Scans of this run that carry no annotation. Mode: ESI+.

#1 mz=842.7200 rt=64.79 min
strong (>30%): 184.1027 657.7899 824.9973
medium (5-30%): 185.0308 782.9269 783.9473 824.0413

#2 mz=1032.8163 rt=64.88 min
strong (>30%): 1015.0555 725.8336 510.8231 723.8580 522.7240 428.4368 627.7936 523.8464 511.8415 1000.1982
medium (5-30%): 1016.0237 751.8464 694.8834 973.2274 429.5067 653.8927 402.4329 983.5663 975.3752 448.5065 585.8745 998.1270

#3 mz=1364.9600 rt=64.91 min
strong (>30%): 1328.6676 1297.0061 1339.4301
medium (5-30%): 1289.4542 1001.1506 778.8032 1347.5575 1027.1157 1293.4241 1265.2969 310.3682 942.8185 689.8982 576.8796 952.0713 831.2078 1163.4828 900.9838 888.4908 1320.5024 1116.7600 922.6855

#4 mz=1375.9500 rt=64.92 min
strong (>30%): 1234.2563 1315.3953 817.7808 801.6503 761.7732 697.8625 1174.2479 856.0397 1257.6926 771.8964 1301.5566 895.7191 837.9202 791.7181 881.1632 802.8849 795.6356 815.8628 789.6749 1033.4642 1316.5414 800.9382

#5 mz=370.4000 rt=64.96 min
strong (>30%): 353.2460 329.0929 195.1609
medium (5-30%): 329.7828 244.2113 354.0509 311.3217 295.1824 258.7383 245.1911
weak (<5%): 247.2594 321.3469 287.1993 312.0677 219.2458 330.7435

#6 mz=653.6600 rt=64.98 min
strong (>30%): 635.9113 634.9358
medium (5-30%): 633.9426
weak (<5%): 597.6716 617.9916 616.8898 522.7222

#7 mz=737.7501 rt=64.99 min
strong (>30%): 719.9452 681.8358 481.6544 720.9540 703.0094
medium (5-30%): 702.2996 679.9514 678.0592 551.8304 184.2090 719.0582 583.7540 639.8181 650.9500 547.7072 596.7545 620.8547 661.7910 675.1171 705.9486 635.9355
weak (<5%): 707.9351

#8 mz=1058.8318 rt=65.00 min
strong (>30%): 1041.1968 606.7784 607.8230 525.5959 472.4828 751.7599 526.5760 471.5248 777.8763 749.8105 1040.1798
medium (5-30%): 473.7495 999.1045 498.5154 474.5533 454.5114 725.8557 430.4075 428.5085 653.7631 605.7145 446.5009

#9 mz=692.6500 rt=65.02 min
strong (>30%): 184.0730
medium (5-30%): 323.3302 674.6360 657.6545 578.5113 391.3222 341.3016 123.1160

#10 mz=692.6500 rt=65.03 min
strong (>30%): 675.8236 657.8306 675.0031
medium (5-30%): 391.4605 317.3872 673.9873
weak (<5%): 676.5574 634.7838 657.0313 636.7881 632.8561

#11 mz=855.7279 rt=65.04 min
strong (>30%): 184.1377 839.0482 715.9414
medium (5-30%): 797.9587 185.0849 838.2085 840.0498 671.8597 714.9457 797.0404 821.9695 743.9603 799.1359 811.9482 587.8505 714.0326
weak (<5%): 821.2257 745.1350 477.4472 769.9747 572.8191 407.6721

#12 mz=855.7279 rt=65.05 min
strong (>30%): 714.9028 184.1486 838.0099
medium (5-30%): 796.9569 742.9125 713.8333
weak (<5%): 743.9067 837.1066 701.0730 839.0477 798.0929

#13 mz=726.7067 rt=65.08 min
strong (>30%): 708.8702 707.8724 668.8610 364.3934 390.4195
medium (5-30%): 709.8347 669.7819 670.7904 595.9232 594.8530 539.5283 666.8497 667.7881 608.8276 690.9230 388.4422 613.8478
weak (<5%): 692.0233 682.9138 652.8027 683.8684 610.0290

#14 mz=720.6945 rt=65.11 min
strong (>30%): 702.9110 662.9600 703.8468 184.0999 644.8463
medium (5-30%): 701.9041 601.6959 423.4591 685.9127 579.7069 421.4654 633.8711 577.6853 451.4756 535.7355 534.8242 684.9220 450.3416 662.2489 593.4692 657.8241
weak (<5%): 185.1373

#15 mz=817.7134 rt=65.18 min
strong (>30%): 184.1857
medium (5-30%): 799.9871 632.8156
weak (<5%): 676.8816 185.1458

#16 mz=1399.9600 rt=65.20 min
strong (>30%): 823.7677 851.8232 852.7120 824.7306 853.8483 577.7822 850.7770
medium (5-30%): 822.7867 549.5742 548.7314 547.6382 825.8341 1382.2142 822.0699 550.7816 576.7383 826.9774 575.7057 849.7223 578.8710 651.9464 807.6891

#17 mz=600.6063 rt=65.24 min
strong (>30%): 265.0497
medium (5-30%): 582.8415 583.7265
weak (<5%): 542.8165 469.8661 391.6709 582.0098 478.7935 379.2101 266.2797 544.6461

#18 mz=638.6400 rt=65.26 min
strong (>30%): 620.8847
medium (5-30%): 424.6796 619.9438 621.8564 576.9360 578.8801
weak (<5%): 602.9061 582.5513 592.0087 590.9036

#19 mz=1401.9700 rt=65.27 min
strong (>30%): 1384.6021 827.0597
medium (5-30%): 855.8457 1280.5764 566.8846 1220.3740 1104.7357 1365.8716 773.8457 778.8276 1326.6637 1366.4785 851.7869 1327.6519 1046.3217 1177.3308 585.1217 1007.8751 1107.2218 823.7616 1159.4728 827.8778

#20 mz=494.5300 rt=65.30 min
strong (>30%): 439.3149 450.6563

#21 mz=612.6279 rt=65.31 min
strong (>30%): 594.8181 357.2023 593.7939 595.7668 355.1932
medium (5-30%): 356.3257 554.6987 191.2246 524.7859 559.8736 577.8215 547.7769 540.7803 541.8486 555.7822 155.1644 371.0688 556.7665 579.2276 576.7864 151.1966 552.7747

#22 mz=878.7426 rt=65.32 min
strong (>30%): 843.9727 861.0817 828.0493 820.0428 549.7048 826.0133 819.2250
medium (5-30%): 589.7285 576.7620 587.7671 843.3188 862.1191 577.7401 575.6565 605.7454 729.9423 860.0435 561.7469 821.0491 551.7523 797.8524 737.9252

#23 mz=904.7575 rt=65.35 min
strong (>30%): 853.9369 869.9664 887.0643 575.7278
medium (5-30%): 852.0122 888.0446 615.7450 587.7565 886.2153 573.7228 605.7848 871.0393 755.9146 869.0278 617.7761 603.7571 549.7361 873.0361 841.8732 601.7709 599.8322 577.6934

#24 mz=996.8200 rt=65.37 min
strong (>30%): 979.1051
medium (5-30%): 603.7709 936.9814 577.7681 978.1770 884.9828 436.4561 420.3450 658.8262 965.3145 855.9221 394.4008 549.6841 448.4125 587.8811 939.0693 980.2307 462.4877 960.9602 756.8380 842.0989 630.0042

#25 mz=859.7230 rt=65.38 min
strong (>30%): 184.1079 842.0009
medium (5-30%): 841.0499 674.8981 842.9447
weak (<5%): 800.0487 184.9123 801.9872 827.9874 603.7768 560.7028 799.0413 800.9225 824.0778 803.8362 824.9814 574.7815

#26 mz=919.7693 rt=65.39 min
strong (>30%): 902.0887
medium (5-30%): 860.9429 860.0349 901.1040 903.1429 859.4053 885.0809 884.1843 844.0737 789.1006 736.9800 818.0437 842.9724 611.8344
weak (<5%): 635.9343 888.1246 864.4216 549.7450 805.9783 862.0580 561.8594 663.8129

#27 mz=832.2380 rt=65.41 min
strong (>30%): 355.0699 299.0617 221.0841 184.0732
medium (5-30%): 149.0448 359.0285 281.0510 285.0095 239.0947 415.0364 225.0426 167.0553 341.0176 344.9762 400.9850 429.0886 185.0770 418.9951
weak (<5%): 295.1029

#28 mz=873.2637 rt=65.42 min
strong (>30%): 687.8818 184.1980
medium (5-30%): 855.0894 856.0029 185.2269 856.9696 689.0004 818.0443
weak (<5%): 813.2377 616.8083 761.1689 744.7885 837.2897 711.1118 797.0780 838.2472 814.4426 590.6907 771.0734 599.7493 815.1390 827.1490

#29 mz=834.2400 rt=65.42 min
strong (>30%): 355.0697 357.0673 149.0448 299.0617 221.0841 356.0703 239.0946 359.0282
medium (5-30%): 225.0428 281.0511 285.0095 301.0587 300.0622 417.0346 167.0553 361.0259 184.0732 415.0360 223.0804 222.0844 360.0292 287.0063

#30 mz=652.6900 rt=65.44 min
strong (>30%): 634.9225 633.8952
medium (5-30%): 606.8842 616.9088 635.9152

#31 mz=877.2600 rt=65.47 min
strong (>30%): 818.9532 859.1874 860.0117
medium (5-30%): 841.8638 691.9800 603.7588 735.8134 602.7333 818.2614 577.7843 825.9836 575.7357 694.9288 835.0000 736.8585 595.6903 817.1240 834.0291 547.6959 696.9576 698.1038 801.4741

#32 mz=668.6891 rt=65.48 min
strong (>30%): 650.8884
medium (5-30%): 622.8414 454.6798 632.8802 649.9214 608.8657
weak (<5%): 634.8854 651.9160 496.7293 510.6911 422.6749 606.9136 410.6662 580.8128 594.8976

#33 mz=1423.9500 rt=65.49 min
strong (>30%): 274.9691
medium (5-30%): 576.5062 575.4986 574.4919 573.4866 256.9583 275.9728 577.5102 548.4749 602.5197
weak (<5%): 276.9719 121.1010 603.5267 95.0854 109.1012 547.4721 601.5193 176.9928 135.1166 549.4805 1298.1844 237.2216

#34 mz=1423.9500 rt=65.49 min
strong (>30%): 848.7378 849.7413 850.7266 847.7091 876.7400 821.6759 575.6953
medium (5-30%): 851.7075 576.6825 822.6974 574.6619 573.6759 875.7113 877.7709 823.6935 602.7504 547.6139 548.6746 601.6802 577.6848
weak (<5%): 832.7369 831.7090

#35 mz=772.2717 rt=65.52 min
strong (>30%): 221.0844 225.0430 239.0950 184.0734 149.0450 299.0620
medium (5-30%): 295.1034 281.0514 167.0556 355.0701 369.1222 313.1142
weak (<5%): 227.0224 285.0096 209.0117 359.0293 207.0322

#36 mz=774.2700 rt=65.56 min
strong (>30%): 221.0839 225.0426 149.0448 239.0946 299.0614 184.0730
medium (5-30%): 295.1028 223.0804 167.0553 222.0845 301.0587 281.0505 226.0429 227.0383 240.0953 241.0912 300.0621 297.1008 151.0417 369.1221 296.1033 283.0481

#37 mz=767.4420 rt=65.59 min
strong (>30%): 749.9104 750.6533 711.8730 340.0842 749.1085
medium (5-30%): 723.8503 693.8494 707.9203 710.8030 669.7632 626.7020 748.3721 706.9968 625.7329 710.0352 708.7595 724.8755
weak (<5%): 655.7736 650.9137 732.0499 722.0085 637.0743

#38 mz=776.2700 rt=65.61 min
strong (>30%): 221.0843 184.0732 149.0448 225.0427 239.0947 223.0806 227.0392 301.0591 222.0847 241.0915 226.0430 299.0619 151.0415 240.0956 167.0555
medium (5-30%): 297.0999 283.0483 300.0621 295.1029 281.0508 296.1045 150.0435

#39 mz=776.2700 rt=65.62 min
strong (>30%): 759.2910 371.2919 297.2781 221.2036 223.2162 370.3189 369.3858 372.3849
medium (5-30%): 373.3607 296.2465 222.1765 758.1377 295.2579 298.1895 719.8641 445.3848 299.2615 207.1754 184.1206 225.2253 209.1550 283.2192

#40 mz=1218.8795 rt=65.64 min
strong (>30%): 1201.3184 561.6604 616.7214 713.9346
medium (5-30%): 614.6107 615.7030 606.7038 535.7202 658.5848 618.5100 587.7679 1187.3651 590.6312 741.3815 604.7072 1173.5588 733.0056 1057.2797 1056.0205 937.1282 952.5818 1106.4651

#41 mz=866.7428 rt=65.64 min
strong (>30%): 849.0083 807.8733
medium (5-30%): 806.8550 496.7057 686.9562 683.8529 848.1444 725.9880 681.9054 659.8395 497.7890 779.6980 768.9153 849.9357 832.0756 704.9971 711.8134
weak (<5%): 809.0002 612.6603 835.0405 208.1588 687.8425

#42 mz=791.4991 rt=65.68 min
strong (>30%): 607.7651 775.0355 775.8256 417.4915 322.1146 668.9125
medium (5-30%): 773.9849 323.0873 736.8356 606.7437 434.7551 419.3542 470.3531 756.9683 672.9990 605.9004 734.8452 437.8410 694.9150 733.8516 535.5449 568.8971

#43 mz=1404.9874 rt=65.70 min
strong (>30%): 1387.3197
medium (5-30%): 1094.3104 843.7695 1203.2421 844.7698 839.7820 1388.0764 1356.4969 1349.5483 614.7744 936.5577 586.5696 715.1444 1344.5745 857.7993 1123.9934 1353.5825 1361.3868 855.9247 1272.6215 1366.5048 1200.3403

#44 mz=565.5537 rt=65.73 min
strong (>30%): 547.7672 536.7841 546.7631 537.7917 523.7070
medium (5-30%): 548.7394 506.8064 507.7709 356.4387 370.7725 155.1929 183.0525 529.8516 532.7161 521.9108
weak (<5%): 519.7938 137.1324 518.8193 123.1465 514.8193 528.6766 505.7569

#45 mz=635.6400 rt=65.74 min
strong (>30%): 617.8941
medium (5-30%): 618.8933 603.7818 616.8245 599.7646 607.8344 605.9271 579.7377 600.8408 593.8264
weak (<5%): 367.4395 591.8625 573.8341 575.8300 381.4140 589.8329 491.6745 523.6004 577.8688 551.8091 561.7571 575.1445

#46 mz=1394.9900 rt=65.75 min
strong (>30%): 848.7408 821.7163 822.6782 847.7250 573.5922 1377.5048 849.6915 819.0830
medium (5-30%): 1363.3870 850.9135 548.7781 784.1136 574.6675 547.7745 827.7098 875.1851 819.6906 804.0270 791.9026 668.7260 465.8546 845.7158

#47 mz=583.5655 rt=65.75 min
strong (>30%): 565.7210 527.5163 564.7476
medium (5-30%): 566.7690 229.2428 313.3863 548.7463 528.5903 535.8199
weak (<5%): 191.2104 520.0066 457.5336 177.1819 537.8392 499.6689 547.8987 536.7831 546.7699 534.8660 525.8246 203.2542

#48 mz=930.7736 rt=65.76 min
strong (>30%): 896.0345 880.0275 913.0826 631.6839 878.0110
medium (5-30%): 912.1096 914.0067 613.7173 575.7733 603.6923 782.0243 601.7732 577.8354 615.7307 897.0597 873.1154 895.1145 870.2238 641.7494 879.3915
weak (<5%): 589.7223 576.8282

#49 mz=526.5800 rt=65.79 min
strong (>30%): 507.8740
medium (5-30%): 508.8258

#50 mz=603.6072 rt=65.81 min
strong (>30%): 585.7989
medium (5-30%): 573.8374 519.7157 586.7689 477.6646 421.5177 567.8085 505.6906 547.7244 491.6969 584.8511 533.6069 557.8240
weak (<5%): 545.8304 529.7568 501.8116 417.6829 165.1803 459.7176 445.6844 487.7014 473.7609

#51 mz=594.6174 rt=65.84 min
strong (>30%): 576.8464 577.7842
medium (5-30%): 268.0589 536.8226 576.0881 565.8004 559.8540 481.7355 564.8892
weak (<5%): 538.7092 548.8962 422.7455 566.8607 534.7173 560.7115 507.8265 465.4621 423.7397 408.9891

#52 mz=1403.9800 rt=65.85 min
strong (>30%): 1386.2151 843.6075 473.7179 997.1212 1344.8909 793.8877 1347.8088
medium (5-30%): 853.9792 1339.9341 484.6760 697.0399 799.8234 882.8203 1260.5554 801.7609 706.7750 1242.3807 830.5240 1156.5664 1371.4816 1299.5653 882.1448

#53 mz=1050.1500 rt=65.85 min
strong (>30%): 525.5800 524.5764 526.5834
weak (<5%): 296.3312

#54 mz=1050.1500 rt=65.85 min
strong (>30%): 525.7668 524.8851 526.7013

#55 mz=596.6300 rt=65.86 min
strong (>30%): 578.8098 579.7917 295.3551 560.8051 201.1713 577.8370 561.7433
medium (5-30%): 312.3903 521.6662 173.1926 543.8054 540.6085 562.7938 341.2593

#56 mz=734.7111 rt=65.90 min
strong (>30%): 519.5824 716.9437 184.1356 676.7419 717.8601 658.8716 715.9706 491.6738
medium (5-30%): 547.7111 699.9535 699.0146 573.8077 674.8430 517.6970 493.6820 608.8130 549.8209 185.2160 520.5194 461.5093 677.9885 593.8247

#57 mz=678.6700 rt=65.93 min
strong (>30%): 660.9208
medium (5-30%): 661.8593 620.7885 659.9528
weak (<5%): 578.8857

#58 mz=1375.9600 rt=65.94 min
strong (>30%): 1358.5303 772.9362 1051.0634 1270.4133 815.8325 770.0704 771.7870 773.7454 797.8754 926.1643 843.7859 684.0228 894.8833 578.7854 1003.5757
medium (5-30%): 1113.8909 888.9360 1008.2354 606.9611 1255.4342 909.0981 1189.1622

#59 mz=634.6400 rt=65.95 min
strong (>30%): 265.2722 264.2689 266.2754
medium (5-30%): 268.3000 283.2826 616.6369 293.3032 282.2795 634.6375 292.3001 253.2720 252.2686 294.3067 284.2857 311.3140
weak (<5%): 95.0857 286.3105 592.6396 254.2752 97.1014 109.1014 310.3110

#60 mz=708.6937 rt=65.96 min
strong (>30%): 690.9246
medium (5-30%): 650.8597 493.6024 691.8259 651.7670 652.7173 689.9247 632.7915 672.8678
weak (<5%): 673.9294 621.8563 645.8751 409.4624 519.6313 437.5093 463.5002 603.7728 663.7583 537.7979 649.7775

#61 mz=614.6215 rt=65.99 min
strong (>30%): 265.0492
medium (5-30%): 596.8053 595.9142 597.6852
weak (<5%): 293.1883 497.8743 496.8391

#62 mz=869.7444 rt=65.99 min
strong (>30%): 184.0647 851.9500 708.0015
medium (5-30%): 615.7253 587.7025 613.6364 707.1824 684.8162
weak (<5%): 853.0809 810.1544 814.1134 575.7679 810.8976 767.9843 833.9609 836.8409 782.0049 796.0487 770.3612 562.2418 708.8461 825.8973

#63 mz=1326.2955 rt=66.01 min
strong (>30%): 1309.4930 750.7957
medium (5-30%): 1291.9695 726.1160 768.0533 1163.1339 1241.0809 990.1903 723.8292 708.8896 577.9023 741.9186 1080.8143 584.8528 536.1285 664.7854 1050.4304 712.5770 931.4028 669.5839 624.7337 1195.3401

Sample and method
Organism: Homo sapiens
Instrument: LTQ Orbitrap Velos
Preparation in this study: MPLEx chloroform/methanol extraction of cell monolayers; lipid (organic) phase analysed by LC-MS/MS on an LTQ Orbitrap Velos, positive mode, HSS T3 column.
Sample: material: primary human airway epithelial cells; treatment: icMERS-CoV infection; time: 48 h; method: lipidomics LC-MS/MS positive mode, HSS T3 column, LTQ Orbitrap Velos
Title: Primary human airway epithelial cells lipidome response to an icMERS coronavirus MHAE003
